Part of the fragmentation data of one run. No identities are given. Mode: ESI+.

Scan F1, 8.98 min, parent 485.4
108.0	30
146.0	22
157.7	23
157.8	24
181.2	28
191.1	20
234.9	27
240.1	21
245.9	23
303.9	23
397.4	23
416.2	33
445.3	25
485.4	100

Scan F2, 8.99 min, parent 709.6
68.2	22
151.1	27
226.9	49
292.4	22
391.2	25
421.0	24
546.7	24
571.4	25
585.3	23
687.9	25
693.5	23
707.1	24
707.5	26
709.6	100

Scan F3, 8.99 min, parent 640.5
101.1	15
123.1	14
190.8	15
225.0	16
227.0	23
262.9	16
287.2	16
371.3	15
383.3	19
439.2	15
487.4	15
625.5	19
640.4	18
640.5	100

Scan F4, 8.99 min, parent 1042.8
101.5	23
159.0	45
226.0	23
227.0	86
315.2	24
362.9	80
376.3	23
395.0	26
430.9	100
498.9	41
672.6	24
765.6	29
862.1	27
975.2	24

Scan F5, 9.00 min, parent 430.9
91.0	18
147.0	18
159.0	100
175.1	20
227.0	40
245.1	19
275.2	21
277.1	22
293.1	21
311.3	18
371.2	19
429.3	20
431.2	19
431.3	24

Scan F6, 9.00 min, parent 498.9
100.1	36
102.3	40
112.4	30
141.0	36
159.0	100
191.1	29
224.0	28
227.0	93
227.0	35
259.0	35
261.2	30
347.0	29
366.9	33
499.3	36

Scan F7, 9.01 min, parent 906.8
115.1	15
149.0	15
159.0	21
188.5	16
207.0	14
226.0	14
226.9	100
362.9	17
430.9	21
440.1	16
448.0	14
461.0	14
465.2	22
466.2	16

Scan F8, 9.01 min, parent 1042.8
77.9	21
159.0	34
173.2	23
195.9	24
226.9	74
329.1	29
329.2	33
330.2	29
362.9	100
430.9	50
465.2	26
498.9	30
566.9	84
670.2	23

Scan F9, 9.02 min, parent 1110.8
137.0	17
143.1	18
159.0	40
226.9	100
330.3	21
362.9	21
430.9	31
466.2	21
498.9	19
566.9	23
744.8	16
1108.2	23
1109.1	24
1109.2	17

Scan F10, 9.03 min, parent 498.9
123.1	17
159.0	100
191.1	20
192.5	16
226.9	57
227.9	15
228.9	15
238.1	18
252.9	16
361.3	16
372.2	15
401.3	17
496.8	21
497.3	16

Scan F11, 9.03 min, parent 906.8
101.1	17
159.0	17
209.1	18
216.2	17
226.9	15
227.0	100
283.3	17
329.2	40
330.2	16
362.9	26
498.9	17
519.1	17
533.2	15
556.8	15

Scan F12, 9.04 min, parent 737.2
107.3	28
159.0	59
226.9	61
329.2	100
361.2	24
381.3	27
431.3	24
465.2	35
465.3	24
503.2	26
697.1	28
702.0	27
721.5	25
737.5	32

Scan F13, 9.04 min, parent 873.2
77.8	32
125.5	34
159.0	44
185.0	30
225.1	34
227.0	100
329.2	100
363.2	30
382.4	32
383.4	37
465.2	47
747.1	31
870.2	52
873.4	37

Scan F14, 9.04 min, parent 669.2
149.0	100
159.0	90
226.9	79
284.3	55
329.2	100
340.3	90
347.3	61
398.2	67
465.2	95
607.5	54
613.5	67
666.4	72
669.5	98
669.6	63

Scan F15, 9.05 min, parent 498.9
78.1	28
95.1	33
126.1	27
138.1	23
159.0	100
160.0	25
163.1	23
176.0	26
181.0	23
227.0	95
331.2	23
433.2	23
434.6	23
455.3	23

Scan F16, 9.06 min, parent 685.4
63.7	13
133.1	14
329.2	29
376.4	14
392.4	15
472.3	15
639.4	13
657.8	14
667.2	14
668.1	16
682.5	15
683.6	100
685.4	51
685.5	41

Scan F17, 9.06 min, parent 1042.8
159.0	19
179.9	13
227.0	100
295.0	12
300.9	12
344.6	16
361.2	11
362.9	28
366.9	13
430.9	37
502.9	14
531.3	11
681.0	13
1039.7	13

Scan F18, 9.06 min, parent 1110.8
159.0	29
227.0	100
243.9	20
271.0	21
329.2	38
362.9	21
363.0	22
430.9	39
498.9	46
566.9	38
634.9	22
1108.2	30
1108.3	31
1111.1	27

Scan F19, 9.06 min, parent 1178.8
158.9	27
159.0	42
216.9	28
227.0	100
243.0	36
276.9	30
295.0	31
329.2	36
362.9	74
430.9	50
566.9	29
566.9	34
697.1	33
760.8	38

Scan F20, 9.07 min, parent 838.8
57.4	7
159.0	18
172.2	9
226.9	100
228.0	9
294.9	12
362.9	29
430.9	34
465.2	8
641.7	8
835.6	10
836.3	8
836.5	9
836.6	10

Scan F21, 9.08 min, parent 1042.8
153.4	11
159.0	23
221.1	11
227.0	100
228.0	19
271.0	11
277.1	12
294.9	17
362.9	32
364.9	11
430.9	25
500.0	11
566.9	29
885.2	12

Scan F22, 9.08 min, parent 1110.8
79.1	18
107.3	19
172.1	25
203.0	19
226.9	17
226.9	100
329.5	18
362.9	28
415.0	20
430.9	63
431.9	26
498.9	28
499.9	17
634.9	21

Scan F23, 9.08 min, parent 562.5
108.0	22
123.0	22
159.0	53
227.0	100
227.0	23
235.0	22
246.9	22
291.1	22
462.7	23
503.9	21
559.4	30
560.4	35
560.5	23
562.5	66

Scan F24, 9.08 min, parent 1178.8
108.1	22
108.3	22
154.7	24
162.1	21
227.0	88
362.9	100
364.9	24
427.1	22
430.9	63
634.9	28
704.5	23
805.7	22
871.9	24
921.9	21

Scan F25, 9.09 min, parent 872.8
135.0	23
149.1	28
227.0	100
265.1	27
271.0	23
294.9	27
311.3	23
326.0	25
363.9	25
382.3	26
430.9	23
451.2	25
498.9	29
869.6	23

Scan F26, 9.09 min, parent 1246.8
118.7	17
135.0	22
162.9	13
191.1	13
227.0	100
294.9	17
309.3	13
362.9	19
363.9	14
430.9	42
451.1	13
702.9	16
790.4	13
1244.6	20

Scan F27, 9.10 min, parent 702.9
75.2	6
115.9	7
159.0	85
199.4	5
227.0	100
227.9	10
294.9	6
298.9	6
362.9	7
430.9	8
670.4	6
671.4	8
699.5	6
702.6	7

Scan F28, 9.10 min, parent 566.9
91.0	13
95.8	11
159.0	95
163.4	11
225.0	10
227.0	100
252.9	11
277.2	10
337.2	10
362.9	10
385.2	10
508.4	11
563.4	14
564.4	11

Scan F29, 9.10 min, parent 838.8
66.0	6
91.5	6
159.0	43
227.0	100
228.0	6
294.9	12
362.9	33
430.9	15
431.9	7
492.0	6
521.3	6
552.0	6
727.4	6
836.5	7

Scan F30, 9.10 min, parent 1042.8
74.2	8
91.0	10
98.6	9
159.0	13
201.7	8
227.0	100
228.0	8
362.9	31
387.4	9
430.9	37
431.9	8
498.9	25
566.9	14
1041.2	10

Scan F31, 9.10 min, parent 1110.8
94.9	16
159.0	46
224.3	16
227.0	100
233.0	21
294.9	32
301.2	18
362.9	43
430.9	75
498.9	31
566.9	27
567.9	17
838.8	21
974.8	17

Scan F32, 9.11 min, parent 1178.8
79.1	23
105.6	28
157.7	33
159.0	40
227.0	100
228.0	24
294.9	29
362.9	57
363.0	54
430.9	49
498.9	34
521.4	26
566.9	67
702.9	32

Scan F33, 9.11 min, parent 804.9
112.6	29
159.0	63
226.9	100
251.1	28
329.2	35
333.2	29
362.9	53
430.9	39
441.0	29
444.5	28
466.2	37
530.7	30
601.3	31
641.2	31

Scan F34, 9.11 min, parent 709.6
108.0	20
159.0	43
216.9	20
227.0	22
271.0	22
272.9	21
325.2	22
331.3	23
371.2	24
437.3	20
581.4	20
594.0	22
708.0	21
709.6	100

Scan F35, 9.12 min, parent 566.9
58.6	11
91.0	11
94.2	11
141.0	10
159.0	83
160.0	17
162.9	11
183.8	11
207.0	22
225.0	10
226.9	11
227.0	100
294.9	11
566.7	14

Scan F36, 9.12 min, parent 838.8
74.4	7
97.2	6
156.6	7
159.0	33
227.0	100
294.9	10
295.0	7
362.9	41
430.9	25
519.3	7
566.9	7
806.0	7
836.5	11
838.4	8

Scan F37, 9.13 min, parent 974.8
53.8	9
117.9	8
159.0	18
177.1	9
226.9	100
230.9	8
330.3	8
362.9	56
430.9	32
431.9	11
434.9	12
498.9	18
566.9	11
677.9	8

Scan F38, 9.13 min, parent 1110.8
81.1	11
159.0	21
226.9	100
287.1	11
362.9	46
430.9	36
447.3	12
482.3	10
490.9	11
566.9	22
567.9	11
621.8	12
634.9	14
735.0	10

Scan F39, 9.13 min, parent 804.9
126.1	17
174.9	17
227.0	100
249.1	19
288.9	17
327.2	16
329.2	17
330.2	16
351.1	18
431.9	17
465.2	30
688.8	17
728.8	18
801.4	18

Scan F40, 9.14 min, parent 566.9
50.1	10
103.0	9
126.5	9
132.7	9
144.3	8
144.9	8
159.0	92
162.9	8
227.0	100
298.9	8
315.2	9
344.2	9
407.9	8
409.3	11

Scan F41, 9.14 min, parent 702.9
91.0	5
108.5	5
159.0	27
162.9	6
227.0	100
227.9	7
294.9	7
362.9	9
445.1	6
499.0	5
555.7	5
669.4	5
670.9	5
702.8	6

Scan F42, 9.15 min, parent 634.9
46.5	9
91.0	16
97.7	9
159.0	81
190.3	9
212.7	10
227.0	100
248.2	9
281.2	9
283.3	12
352.9	9
561.4	10
632.5	27
633.4	14

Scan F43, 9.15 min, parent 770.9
52.8	7
68.1	7
159.0	39
226.9	100
227.0	11
228.0	11
294.9	15
341.1	8
362.9	21
363.0	9
569.0	7
592.8	7
767.5	8
770.5	9

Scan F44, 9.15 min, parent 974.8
91.0	10
106.5	9
159.0	23
204.2	11
226.9	100
232.9	10
294.9	10
362.9	19
418.5	9
430.4	11
430.9	35
431.9	9
566.9	9
702.9	8

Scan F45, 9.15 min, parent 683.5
107.0	25
159.0	25
228.1	15
391.8	15
404.8	16
495.3	22
556.5	19
617.4	16
667.5	16
681.2	22
681.6	24
681.8	16
683.5	100
683.8	17

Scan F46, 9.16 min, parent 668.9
48.1	20
131.1	19
149.0	21
151.2	19
159.0	29
175.1	20
227.0	100
235.1	23
283.3	20
305.2	20
331.2	23
647.4	23
666.5	23
668.9	21

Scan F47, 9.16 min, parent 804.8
66.0	12
159.0	30
216.8	16
227.0	100
239.1	13
312.1	13
329.2	19
465.2	12
465.2	18
501.5	13
678.8	13
789.5	16
791.0	12
804.6	24

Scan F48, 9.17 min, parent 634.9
84.7	9
94.4	10
159.0	90
161.0	9
227.0	100
227.0	9
228.0	12
239.1	8
283.2	8
283.3	12
301.2	8
610.7	10
616.7	8
632.5	16

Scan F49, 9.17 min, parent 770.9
65.8	10
99.8	9
141.3	8
159.0	36
162.5	11
227.0	100
289.8	10
294.9	16
362.9	51
366.9	10
430.9	9
475.4	9
505.3	10
521.3	9

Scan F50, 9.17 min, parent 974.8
91.0	11
159.0	31
226.7	12
227.0	100
228.0	17
258.3	10
294.9	21
362.9	19
363.9	11
430.9	48
434.3	10
498.9	16
702.9	12
843.8	10

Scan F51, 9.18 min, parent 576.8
120.4	39
159.0	53
226.9	100
308.9	37
315.2	31
371.2	53
373.9	42
378.2	30
419.1	31
487.3	36
539.3	41
573.4	42
573.4	34
575.3	34

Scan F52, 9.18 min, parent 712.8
159.0	52
180.1	31
227.0	100
280.9	45
308.9	39
362.9	25
371.3	28
416.9	32
430.9	35
439.1	27
693.5	29
709.6	62
710.4	28
710.6	26

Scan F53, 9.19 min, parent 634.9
61.2	17
81.0	16
91.0	14
97.1	14
159.0	77
161.0	14
216.3	15
227.0	100
283.3	14
428.4	14
505.0	15
563.1	14
589.4	14
603.7	15

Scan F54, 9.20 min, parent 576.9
117.5	28
159.0	100
161.2	23
236.9	32
251.2	26
280.9	28
281.1	26
371.2	24
371.8	27
426.8	28
429.2	25
517.5	25
542.3	30
574.4	26

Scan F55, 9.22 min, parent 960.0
159.0	58
199.0	52
408.9	53
413.3	100
417.2	52
539.2	54
636.7	53
648.9	55
654.3	74
661.5	56
737.5	93
756.1	56
956.7	93
959.7	81

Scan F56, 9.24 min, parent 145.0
50.0	31
63.8	37
104.0	61
106.0	34
119.6	40
122.0	100
122.5	7
130.1	30
132.0	38

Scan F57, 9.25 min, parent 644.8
159.0	48
216.9	29
227.0	100
256.9	26
323.1	31
353.8	28
399.3	27
451.9	28
530.5	28
587.5	27
641.5	29
642.0	30
642.4	28
645.2	34

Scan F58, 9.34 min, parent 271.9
78.3	37
109.4	33
156.9	58
158.9	76
168.0	35
168.9	52
170.0	37
174.9	100
189.9	41
192.9	42
210.9	41
218.0	39
238.6	38
263.4	34

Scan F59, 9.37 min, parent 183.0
66.2	70
85.0	54
92.8	66
98.0	91
99.0	48
100.9	46
102.0	51
114.0	100
117.0	49
132.0	63
149.0	50
156.9	60
160.0	88
168.9	58

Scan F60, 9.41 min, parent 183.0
66.2	53
96.0	52
98.0	86
99.0	53
99.0	49
112.9	51
114.0	82
115.0	49
116.0	100
119.0	51
127.0	53
142.0	58
151.5	58
159.0	56

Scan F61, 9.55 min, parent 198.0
116.0	24
122.0	22
123.0	24
129.0	22
132.0	36
138.0	22
139.0	100
144.9	29
151.0	27
157.0	27
168.9	40
175.0	67
175.0	45
188.9	25

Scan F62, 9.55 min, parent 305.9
127.6	45
128.9	42
132.9	40
160.0	42
187.0	50
190.9	41
209.9	50
252.9	45
253.4	41
263.9	100
268.4	40
276.9	45
279.9	40
286.2	39

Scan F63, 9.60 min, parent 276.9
134.9	35
150.9	48
165.9	63
168.9	65
183.9	44
184.9	42
185.9	42
186.9	49
201.9	53
203.9	60
233.9	32
234.9	31
235.0	100
243.9	30

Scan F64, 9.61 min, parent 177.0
52.9	44
53.7	47
86.4	50
96.0	40
98.0	38
114.0	40
117.9	40
127.0	39
134.9	54
146.5	52
157.0	54
159.0	40
163.0	42
175.0	100

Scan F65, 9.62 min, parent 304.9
47.7	22
179.9	23
204.9	22
208.9	27
209.9	41
226.9	23
227.9	24
233.9	30
237.9	32
243.9	23
245.9	40
250.9	30
263.9	100
279.8	26

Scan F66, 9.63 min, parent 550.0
83.3	19
95.0	23
116.0	100
177.0	18
223.7	19
253.4	28
258.9	18
268.2	20
398.8	20
401.7	18
402.8	19
414.1	23
464.4	23
473.8	21

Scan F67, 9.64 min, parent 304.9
68.9	24
143.9	35
160.5	24
161.0	24
185.4	31
206.5	27
227.9	35
237.9	30
241.4	26
245.9	64
261.9	28
263.9	100
267.4	26
285.0	27

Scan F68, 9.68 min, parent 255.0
149.9	54
157.1	33
160.9	39
167.9	38
168.9	33
177.9	35
178.9	100
180.9	63
185.9	51
201.9	40
203.9	38
216.9	47
234.9	92
253.0	52

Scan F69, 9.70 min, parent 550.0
65.3	34
114.0	33
116.0	100
135.0	29
166.0	32
178.0	30
183.0	35
206.0	33
287.9	33
348.5	29
417.6	29
442.7	38
449.1	36
470.3	31

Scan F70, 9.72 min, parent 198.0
70.4	29
102.6	36
118.5	33
121.0	46
122.9	34
126.9	30
129.3	31
131.9	32
139.0	31
154.3	31
157.0	100
159.0	45
175.0	70
177.0	83

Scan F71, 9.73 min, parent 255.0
67.3	40
116.3	35
133.9	34
134.1	34
165.9	68
168.9	73
170.9	35
180.9	67
183.9	100
198.9	56
203.9	52
209.4	34
216.9	58
235.0	87

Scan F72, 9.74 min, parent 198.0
121.0	37
136.0	34
136.5	36
150.9	34
153.0	53
157.0	100
159.0	60
173.0	43
175.0	84
175.7	43
177.0	37
179.1	40
182.0	36
193.0	38

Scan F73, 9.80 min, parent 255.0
127.9	26
157.0	25
167.9	33
168.9	36
171.1	25
175.9	23
180.9	33
181.0	24
183.9	100
185.9	45
186.9	38
201.9	32
227.0	26
234.9	60

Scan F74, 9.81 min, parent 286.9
155.9	39
165.0	47
168.9	42
189.4	43
198.9	48
209.9	38
210.9	41
215.9	43
224.9	39
227.9	55
234.9	100
240.5	58
244.9	39
245.9	46

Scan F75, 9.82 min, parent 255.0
165.9	53
165.9	26
167.9	39
168.9	30
178.9	28
180.9	41
183.9	100
185.9	29
186.9	27
201.9	38
216.9	45
234.9	70
236.0	35
255.0	26

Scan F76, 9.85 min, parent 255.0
86.6	28
133.9	37
165.9	29
167.9	49
168.9	63
177.9	30
183.9	81
198.9	81
200.4	31
201.9	55
203.9	32
213.4	28
216.9	33
234.9	100

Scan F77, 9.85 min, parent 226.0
67.9	39
100.9	36
109.1	47
118.9	39
139.7	36
156.3	40
157.0	36
159.4	36
175.0	100
177.0	36
184.0	36
186.9	34
210.9	42
212.4	39

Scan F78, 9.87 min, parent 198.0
116.0	29
121.0	37
123.0	31
139.0	47
141.0	43
142.1	31
149.0	31
157.0	91
165.4	30
168.0	28
174.5	34
175.0	100
177.0	44
178.5	33

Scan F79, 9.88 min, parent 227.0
105.0	68
123.0	40
139.0	100
140.0	38
146.0	41
154.9	38
157.0	44
175.0	41
178.4	62
178.9	39
185.0	92
185.9	52
187.4	40
187.9	42

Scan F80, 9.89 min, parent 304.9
126.9	17
176.9	18
182.7	17
199.4	21
209.9	34
227.9	100
237.9	25
242.9	19
245.9	42
263.9	100
264.9	24
265.9	18
266.9	18
288.9	18

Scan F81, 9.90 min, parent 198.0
102.1	27
104.1	27
107.0	27
113.0	36
117.9	25
121.0	50
122.9	33
139.0	100
140.0	26
146.0	26
157.0	34
159.0	72
175.0	58
177.0	45

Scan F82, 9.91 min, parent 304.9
86.6	16
105.3	17
188.9	15
209.9	28
217.9	16
227.9	32
228.9	20
237.9	21
245.9	62
263.9	100
263.9	26
276.8	17
283.9	16
284.9	17

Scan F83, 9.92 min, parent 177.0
55.3	47
91.6	51
109.3	42
132.0	99
132.9	61
138.9	100
140.0	42
140.9	42
142.0	48
152.9	50
153.0	60
159.0	51
168.5	59
175.0	60

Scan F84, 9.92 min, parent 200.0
115.9	25
116.1	24
118.0	26
121.0	58
129.0	23
139.0	39
140.0	24
141.0	35
153.0	25
157.0	38
157.0	26
175.0	100
176.0	23
177.0	55

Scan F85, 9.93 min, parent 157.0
66.4	26
89.0	54
100.9	38
107.0	54
116.5	40
117.0	37
123.8	35
125.0	46
125.2	32
134.0	100
134.2	53
135.0	32
143.0	41
152.9	37

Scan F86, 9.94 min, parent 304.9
94.3	21
162.2	19
191.9	24
209.9	17
227.9	31
229.6	17
237.9	23
243.4	21
244.9	22
245.9	55
263.9	100
264.9	39
265.9	30
267.2	22

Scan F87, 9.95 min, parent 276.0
103.0	35
132.9	35
183.9	100
185.9	71
186.9	41
195.9	35
198.9	67
201.9	38
203.9	46
204.9	41
213.9	53
235.0	68
236.0	39
237.0	45

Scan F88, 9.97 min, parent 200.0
107.0	36
129.2	29
134.9	39
138.9	53
140.0	29
141.0	45
154.0	28
157.0	35
157.0	63
159.0	48
160.0	27
175.0	75
177.0	100
186.9	38

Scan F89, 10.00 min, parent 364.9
208.9	48
221.9	58
241.9	55
256.9	57
261.9	50
280.9	52
287.8	54
289.8	61
301.9	61
307.9	62
321.9	55
325.9	100
334.3	53
353.9	53

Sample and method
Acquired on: maXis
Sample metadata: run type: blank
Data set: ICBG Stuffs Upload
MassIVE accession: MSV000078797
